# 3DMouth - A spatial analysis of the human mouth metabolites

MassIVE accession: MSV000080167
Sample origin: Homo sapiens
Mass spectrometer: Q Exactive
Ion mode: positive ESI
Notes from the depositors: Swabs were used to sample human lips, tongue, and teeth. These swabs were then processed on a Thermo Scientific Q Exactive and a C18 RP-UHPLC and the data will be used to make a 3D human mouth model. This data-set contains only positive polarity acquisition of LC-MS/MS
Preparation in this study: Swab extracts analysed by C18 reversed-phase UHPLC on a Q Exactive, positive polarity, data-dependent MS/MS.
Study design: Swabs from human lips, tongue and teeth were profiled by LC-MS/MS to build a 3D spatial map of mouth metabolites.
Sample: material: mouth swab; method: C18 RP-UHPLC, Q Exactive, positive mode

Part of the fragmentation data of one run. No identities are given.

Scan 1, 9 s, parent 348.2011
strong (>30%): 114.0916 155.0723 348.2010
medium (5-30%): 115.0958 173.0830
weak (<5%): 111.0454 217.1094 277.1394

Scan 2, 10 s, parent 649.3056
strong (>30%): 155.0701
medium (5-30%): 111.0455 156.0745 173.0807 217.1103
weak (<5%): 261.1363

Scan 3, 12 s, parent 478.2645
strong (>30%): 155.0701 433.2064 434.2098 478.2659
medium (5-30%): 111.0453 156.0743 173.0809 217.1098 389.1877
weak (<5%): 433.1529 435.2201

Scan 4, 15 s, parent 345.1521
strong (>30%): 345.1516
medium (5-30%): 155.0723 173.0824 322.8682
weak (<5%): 114.0929 238.1182 243.9207

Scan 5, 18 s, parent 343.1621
strong (>30%): 114.0915 245.1857
medium (5-30%): 158.1174 196.8778 246.1889

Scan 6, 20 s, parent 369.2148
strong (>30%): 114.0915 158.1174 176.1279 212.8515 238.1200 245.1855
medium (5-30%): 194.0940 196.8776 202.1435 239.1234 240.1170 250.8072 289.2117 369.2148

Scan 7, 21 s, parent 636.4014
strong (>30%): 158.1174 289.2117
medium (5-30%): 114.0915 159.1209 212.8516 290.2148
weak (<5%): 196.8779

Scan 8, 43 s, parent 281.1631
strong (>30%): 114.0915 245.1857
medium (5-30%): 158.1175 246.1889
weak (<5%): 219.0761

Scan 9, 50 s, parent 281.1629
strong (>30%): 114.0915 245.1856
medium (5-30%): 158.1175 203.0224 246.1889
weak (<5%): 219.0760

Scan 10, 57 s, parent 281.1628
strong (>30%): 114.0916 245.1857
medium (5-30%): 158.1175 219.0763 246.1890

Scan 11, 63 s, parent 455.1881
strong (>30%): 455.1882
medium (5-30%): 127.0866 155.0814
weak (<5%): 84.0456 84.0820 110.0725 115.0877 126.0566 128.0911 129.1029 138.0567 156.0863 244.1314 252.1378

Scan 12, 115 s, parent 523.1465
strong (>30%): 289.0364
medium (5-30%): 179.0000 271.0261 288.0286 290.0394
weak (<5%): 291.0375

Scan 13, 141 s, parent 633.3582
strong (>30%): 114.0916 158.1175 633.3585
medium (5-30%): 155.0702 159.1210 173.0808 389.1801
weak (<5%): 111.0443 217.1068

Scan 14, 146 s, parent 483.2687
strong (>30%): 167.0813
medium (5-30%): 83.0860 149.0708 168.0849 249.1594

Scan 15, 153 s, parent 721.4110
strong (>30%): 114.0915 158.1174
medium (5-30%): 155.0701 159.1208 173.0806 217.1068 721.4106
weak (<5%): 111.0442

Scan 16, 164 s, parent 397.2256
strong (>30%): 103.0757
medium (5-30%): 95.0163 109.0318 110.0717 135.0474 147.0471 147.1015 155.0815
weak (<5%): 89.0602 123.0918 127.0867 191.0733 229.1546

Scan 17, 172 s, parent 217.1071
strong (>30%): 111.0443 155.0701 173.0807 217.1068
medium (5-30%): 83.0496 89.0601 101.0600 112.0476 129.0546 156.0735 174.0840 199.0963
weak (<5%): 127.0754 175.0501

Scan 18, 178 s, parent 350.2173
strong (>30%): 111.0443 149.0708 155.0702 173.0808 185.0807 203.0914 305.1591 350.2170
medium (5-30%): 83.0504 101.0612 129.0547 217.1069 261.1371 306.1625

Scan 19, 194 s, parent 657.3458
strong (>30%): 657.3451
weak (<5%): 114.0917 120.0823 136.0773 158.1174 211.1466 245.1855 279.1385 289.2124

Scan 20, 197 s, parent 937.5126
strong (>30%): 114.0915 155.0701 158.1174
medium (5-30%): 111.0443 159.1209 173.0807 217.1068 244.1288 937.5103

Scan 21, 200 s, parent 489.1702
strong (>30%): 251.0798 489.1690
medium (5-30%): 163.0276 252.0832 273.0641 291.0746 361.1165
weak (<5%): 145.0166 181.0380 207.0536 255.0537 274.0676 317.0900 362.1197

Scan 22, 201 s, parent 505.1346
strong (>30%): 178.9999 267.0522 271.0259 288.0284 289.0359 377.0887 505.1360
medium (5-30%): 123.0918 245.0103 245.0468 290.0388 315.0521 355.0835 378.0916

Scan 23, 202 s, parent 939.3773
strong (>30%): 251.0799 489.1639
medium (5-30%): 163.0276 273.0641 291.0746 361.1165 490.1672
weak (<5%): 252.0833

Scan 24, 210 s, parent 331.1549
strong (>30%): 331.1539
medium (5-30%): 111.0442 114.0915 123.0970 149.0708 155.0702 173.0832 193.0970 245.1855
weak (<5%): 129.0547 158.1175 175.0865 217.1070 227.1150

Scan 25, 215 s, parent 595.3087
strong (>30%): 595.3086
weak (<5%): 123.0934

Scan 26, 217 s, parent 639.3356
strong (>30%): 639.3347
weak (<5%): 331.1259

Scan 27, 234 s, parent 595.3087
strong (>30%): 595.3085

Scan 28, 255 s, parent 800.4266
strong (>30%): 155.0702 173.0807 217.1070 433.2065 649.3062
medium (5-30%): 111.0444 156.0760 218.1109 261.1327 389.1799 434.2103 477.2338 650.3093 800.4247

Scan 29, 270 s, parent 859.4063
strong (>30%): 155.0701 173.0808 217.1069
medium (5-30%): 111.0443 149.0709 156.0736 175.0867 193.0971 259.1075 261.1331 303.1336 365.1702 389.1803 433.2069

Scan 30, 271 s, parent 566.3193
strong (>30%): 155.0726 173.0835 217.1106 477.2327
medium (5-30%): 89.0612 103.0771 111.0458 129.0565 149.0731 219.0800 350.1084 389.1804 433.2069 478.2374

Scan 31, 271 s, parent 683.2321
strong (>30%): 683.2316
medium (5-30%): 155.0701 173.0807 217.1067 433.2061
weak (<5%): 103.0768 111.0442 114.0928 129.0564 156.0759 158.1194 261.1330 389.1876 649.3077

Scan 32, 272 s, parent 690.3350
strong (>30%): 149.0709 155.0701 173.0808 193.0971 217.1069 219.0762 365.1703 645.2758
medium (5-30%): 107.0705 111.0443 259.1074 281.1130 366.1736 646.2794

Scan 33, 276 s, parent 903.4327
strong (>30%): 155.0701 217.1068 259.1074
medium (5-30%): 111.0443 149.0708 156.0736 173.0807 193.0971 213.1017 231.1126 261.1329 365.1703 433.2064 649.3064

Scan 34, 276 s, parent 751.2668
strong (>30%): 751.2675
weak (<5%): 89.0611 103.0768 149.0710 155.0702 158.1195 173.0831 217.1102 251.0841 361.1229 376.1336

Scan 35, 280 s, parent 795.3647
strong (>30%): 155.0701 173.0807 217.1068
medium (5-30%): 83.0496 111.0442 129.0546 156.0734 259.1073 389.1799 433.2062 434.2096 649.3048
weak (<5%): 174.0840 261.1328

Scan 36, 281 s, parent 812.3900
strong (>30%): 155.0701 173.0807 217.1068 433.2063
medium (5-30%): 111.0443 129.0546 156.0735 174.0840 259.1072 345.1539 389.1800 434.2097 649.3053 797.3694

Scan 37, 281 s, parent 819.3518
strong (>30%): 155.0701 819.3514
medium (5-30%): 111.0443 173.0807 217.1069
weak (<5%): 83.0497 127.0770 129.0563 140.0681 219.0770 259.0749 389.1879 433.2092 703.3140

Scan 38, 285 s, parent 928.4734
strong (>30%): 155.0701 173.0807 217.1068
medium (5-30%): 83.0496 111.0443 156.0735 218.1103 261.1330 389.1803 433.2064 434.2108 649.3062
weak (<5%): 129.0546 605.2806

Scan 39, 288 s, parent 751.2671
strong (>30%): 751.2674
weak (<5%): 103.0757 155.0703 361.1231

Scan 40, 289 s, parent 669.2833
strong (>30%): 155.0701 173.0808 217.1069 219.0762
medium (5-30%): 83.0497 111.0443 156.0736 220.0795 261.1329 281.1129 325.1390 389.1800 433.2064 669.2834

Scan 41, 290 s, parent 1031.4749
strong (>30%): 155.0701 173.0807 217.1068
medium (5-30%): 111.0443 149.0708 156.0735 175.0526 193.0971 213.1020 259.1074 261.1332 365.1703 389.1796 433.2063

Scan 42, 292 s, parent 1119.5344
strong (>30%): 155.0701 217.1068
medium (5-30%): 83.0496 111.0443 149.0709 156.0735 173.0807 193.0971 213.1019 259.1074 261.1331 365.1704 433.2067 649.3047

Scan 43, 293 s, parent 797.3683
strong (>30%): 155.0700 259.1073
medium (5-30%): 111.0442 149.0708 156.0734 173.0807 175.0500 193.0969 213.1019 217.1067 231.1124 260.1104 303.1333 797.3676

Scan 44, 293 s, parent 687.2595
strong (>30%): 687.2615
weak (<5%): 155.0723

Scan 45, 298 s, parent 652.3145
strong (>30%): 155.0701 156.0735
medium (5-30%): 83.0496 111.0442 112.0476 157.0750 173.0807 174.0840 175.0861 217.1068 218.1101 219.1119 607.2856 652.3142

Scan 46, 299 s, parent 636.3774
strong (>30%): 103.0757
medium (5-30%): 104.0790 147.0471 147.1014 191.0731 207.0866
weak (<5%): 89.0602 95.0164 115.0755 155.0701 251.1126

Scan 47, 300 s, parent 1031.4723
strong (>30%): 155.0701 173.0807 217.1068 259.1073
medium (5-30%): 111.0443 129.0547 149.0709 156.0735 193.0971 213.1019 231.1124 365.1703 389.1799 433.2063

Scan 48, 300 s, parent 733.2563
strong (>30%): 251.0799 273.0641 361.1165 733.2577
medium (5-30%): 103.0757 155.0702 163.0276 252.0832 255.0534 291.0745 317.0906 362.1201 471.1537 649.3068

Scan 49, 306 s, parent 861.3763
strong (>30%): 149.0708 155.0701 193.0970 217.1068 219.0761 259.1073 365.1702
medium (5-30%): 111.0442 156.0735 173.0808 175.0865 241.0967 303.1335 433.2064

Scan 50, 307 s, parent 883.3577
strong (>30%): 883.3572
medium (5-30%): 155.0702
weak (<5%): 111.0455 129.0563 156.0758 173.0807 217.1070 389.1808 433.2056 709.3138 710.3340 717.2870 735.2955 736.2949

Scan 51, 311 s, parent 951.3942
strong (>30%): 951.3931
weak (<5%): 86.0977 111.0456 149.0729 155.0702 158.1194 173.0828 217.1074 219.0800 689.3188 777.3657 778.3737 907.4048 908.4058

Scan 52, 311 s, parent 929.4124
strong (>30%): 155.0701 173.0808 217.1069 219.0762
medium (5-30%): 83.0497 111.0443 156.0735 261.1330 281.1127 389.1804 433.2064 649.3057
weak (<5%): 220.0794 325.1390

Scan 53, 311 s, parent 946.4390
strong (>30%): 155.0701 173.0807 217.1068 219.0761
medium (5-30%): 111.0442 156.0735 220.0793 261.1328 281.1127 389.1799 433.2063 435.1740 649.3058 929.4113

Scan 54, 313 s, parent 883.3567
strong (>30%): 155.0702 883.3572
medium (5-30%): 111.0443 173.0807 217.1068 219.0762 433.2056
weak (<5%): 83.0497 156.0738 261.1327 389.1802 649.3063 709.3124 735.2910

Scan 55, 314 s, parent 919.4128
strong (>30%): 919.4131
weak (<5%): 84.0820 86.0978 129.1038 155.0699 399.1689 469.2123 473.1986 543.2413 615.2746 685.3001 689.3111 759.3546 831.3743

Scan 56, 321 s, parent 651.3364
strong (>30%): 155.0701 173.0807 217.1069
medium (5-30%): 83.0496 111.0443 129.0546 156.0735 174.0840 218.1102 389.1799 633.3109 634.3144 635.3168
weak (<5%): 101.0600

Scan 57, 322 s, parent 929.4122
strong (>30%): 155.0701 217.1069 219.0762
medium (5-30%): 83.0496 111.0443 156.0735 173.0808 220.0794 261.1329 281.1127 325.1389 389.1801 433.2062 649.3054

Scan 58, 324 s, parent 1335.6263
strong (>30%): 155.0701 259.1074
medium (5-30%): 83.0497 111.0443 149.0709 156.0736 173.0808 193.0972 213.1018 217.1069 231.1127 261.1331 365.1702 433.2065

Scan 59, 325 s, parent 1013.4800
strong (>30%): 155.0701 259.1074
medium (5-30%): 111.0443 149.0709 156.0735 173.0807 193.0972 213.1019 217.1069 231.1126 241.0968 251.0800 303.1335 361.1165

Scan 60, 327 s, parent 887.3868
strong (>30%): 887.3875
weak (<5%): 155.0701

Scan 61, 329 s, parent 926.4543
strong (>30%): 155.0701
medium (5-30%): 83.0496 111.0442 156.0735 173.0807 217.1068 389.1801 433.2064 865.4045 909.4314
weak (<5%): 127.0753 129.0546 261.1328 866.4089

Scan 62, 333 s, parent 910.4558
strong (>30%): 155.0702
medium (5-30%): 83.0497 111.0443 156.0736 173.0807 217.1069 261.1330 389.1803 433.2065 865.4053
weak (<5%): 127.0754 129.0546

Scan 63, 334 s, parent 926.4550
strong (>30%): 155.0701
medium (5-30%): 83.0496 111.0443 129.0546 156.0734 173.0807 217.1068 261.1329 389.1804 433.2065 909.4304
weak (<5%): 127.0754 199.0962

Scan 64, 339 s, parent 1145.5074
strong (>30%): 155.0701 217.1069 219.0761
medium (5-30%): 83.0496 111.0443 129.0547 156.0735 173.0808 261.1330 389.1801 433.2064 649.3062
weak (<5%): 127.0753 281.1126

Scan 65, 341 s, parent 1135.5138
strong (>30%): 1135.5128
medium (5-30%): 155.0702 270.3151
weak (<5%): 103.0768 104.1082 111.0454 156.0750 173.0832 217.1106 271.3195 311.2630 473.2024 615.2704 689.3069

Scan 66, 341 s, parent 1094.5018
strong (>30%): 149.0709 155.0701 217.1068 219.0762 259.1075
medium (5-30%): 111.0443 173.0807 193.0970 213.1022 261.1334 323.1130 365.1703 433.2058 1077.4744

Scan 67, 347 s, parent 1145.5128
strong (>30%): 155.0700 217.1068 219.0761
medium (5-30%): 83.0496 111.0442 156.0734 173.0807 261.1328 325.1388 389.1799 433.2063 649.3057
weak (<5%): 129.0546 281.1126

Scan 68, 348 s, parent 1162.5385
strong (>30%): 155.0700 217.1068 219.0761
medium (5-30%): 83.0496 111.0442 156.0734 173.0807 261.1328 281.1126 325.1389 389.1799 433.2062 649.3058
weak (<5%): 435.1746

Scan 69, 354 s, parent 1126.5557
strong (>30%): 155.0700
medium (5-30%): 83.0496 111.0442 156.0734 173.0806 217.1067 389.1802 433.2063
weak (<5%): 127.0754 129.0546 1081.5037

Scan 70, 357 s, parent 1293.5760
strong (>30%): 155.0701 219.0761 259.1073
medium (5-30%): 83.0496 111.0443 149.0708 156.0735 173.0807 193.0970 217.1068 231.1124 303.1330 365.1699 433.2059

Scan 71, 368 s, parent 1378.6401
strong (>30%): 155.0701 217.1068 219.0761
medium (5-30%): 83.0496 111.0442 156.0734 173.0807 261.1327 325.1387 389.1801 433.2063
weak (<5%): 129.0546 435.1747 649.3051

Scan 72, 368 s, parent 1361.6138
strong (>30%): 155.0701 219.0762
medium (5-30%): 83.0496 111.0443 129.0547 156.0735 173.0807 217.1069 261.1329 325.1389 389.1799 433.2065 649.3058
weak (<5%): 127.0754

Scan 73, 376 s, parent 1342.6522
strong (>30%): 155.0701
medium (5-30%): 83.0496 111.0442 156.0735 173.0806 217.1067 389.1799 433.2065
weak (<5%): 127.0754 129.0546

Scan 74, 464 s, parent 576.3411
strong (>30%): 103.0757
medium (5-30%): 104.0790 147.1015 181.0709 207.0865 239.0946 251.1125
weak (<5%): 89.0602 147.0471 240.0955 576.3407

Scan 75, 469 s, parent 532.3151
strong (>30%): 103.0757 147.1015
medium (5-30%): 104.0790 181.0710 207.0866 239.0947 251.1125
weak (<5%): 89.0602 163.0602

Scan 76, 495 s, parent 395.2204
strong (>30%): 116.9734 173.0107 174.9922 177.0079 189.0056 331.1775 349.1880 367.1990
medium (5-30%): 116.9860 158.9951 203.0210 313.1670 332.1800 333.1727

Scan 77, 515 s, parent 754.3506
strong (>30%): 91.0578 103.0756 285.0092 355.0694 356.0699
medium (5-30%): 89.0602 133.0858 147.1014 268.9778 286.0095 303.0196 309.2782 357.0674 373.0799

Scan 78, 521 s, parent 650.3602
strong (>30%): 103.0757
medium (5-30%): 91.0578 104.0790 147.1015 207.0866 225.0427 237.0790 255.0895
weak (<5%): 89.0602 181.0710 251.1125 281.1054

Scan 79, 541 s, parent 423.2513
strong (>30%): 173.0107 174.9902 177.0079 189.0056 359.2090 377.2197
medium (5-30%): 116.9722 158.9949 187.0288 191.0237 203.0210 341.1982 360.2122 361.2038

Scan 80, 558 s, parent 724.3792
strong (>30%): 103.0757
medium (5-30%): 147.1015 167.0553 207.0865 237.0789 299.0612 311.0971
weak (<5%): 104.0790 225.0425

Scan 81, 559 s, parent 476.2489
strong (>30%): 155.0703 200.2373 433.2068
medium (5-30%): 111.0453 156.0751 173.0810 201.2412 217.1077 389.1865 434.2109
weak (<5%): 90.9777 183.0446

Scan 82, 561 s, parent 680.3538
strong (>30%): 103.0757
medium (5-30%): 104.0790 147.1015 167.0554 207.0865 225.0427 237.0791 299.0614 311.0975
weak (<5%): 181.0710

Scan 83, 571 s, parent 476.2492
strong (>30%): 155.0702 200.2371 433.2067
medium (5-30%): 111.0455 173.0808 201.2407 217.1073 389.1881 434.2113
weak (<5%): 156.0750

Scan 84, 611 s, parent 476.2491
strong (>30%): 155.0701 200.2371 433.2066
medium (5-30%): 111.0456 156.0751 173.0810 201.2405 217.1070 389.1871 434.2096

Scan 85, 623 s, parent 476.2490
strong (>30%): 155.0701 200.2371 433.2071
medium (5-30%): 111.0455 156.0754 173.0807 201.2402 217.1069 389.1883 434.2099

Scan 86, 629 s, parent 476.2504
strong (>30%): 155.0701 200.2372 433.2067
medium (5-30%): 111.0455 173.0831 201.2434 217.1104 389.1870 434.2099

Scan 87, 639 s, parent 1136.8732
strong (>30%): 309.2784
medium (5-30%): 103.0757 310.2818
weak (<5%): 89.0602 95.0859 311.2932

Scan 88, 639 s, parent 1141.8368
strong (>30%): 103.0758 1141.8296
medium (5-30%): 89.0611 147.1034 310.2859 311.2943 859.5887
weak (<5%): 91.0585 95.0171 133.0870 147.0477 225.0460 309.2819 312.2993

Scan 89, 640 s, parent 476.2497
strong (>30%): 155.0701 200.2371 433.2067
medium (5-30%): 111.0454 173.0808 201.2408 217.1067 389.1886 434.2096

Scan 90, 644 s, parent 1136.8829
strong (>30%): 309.2784
medium (5-30%): 103.0757 310.2816 311.2926
weak (<5%): 89.0603 147.1018

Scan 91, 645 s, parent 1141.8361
strong (>30%): 103.0757 1141.8296
medium (5-30%): 89.0610 147.1012
weak (<5%): 95.0168 104.0801 147.0488 309.2825 311.2957 859.5892
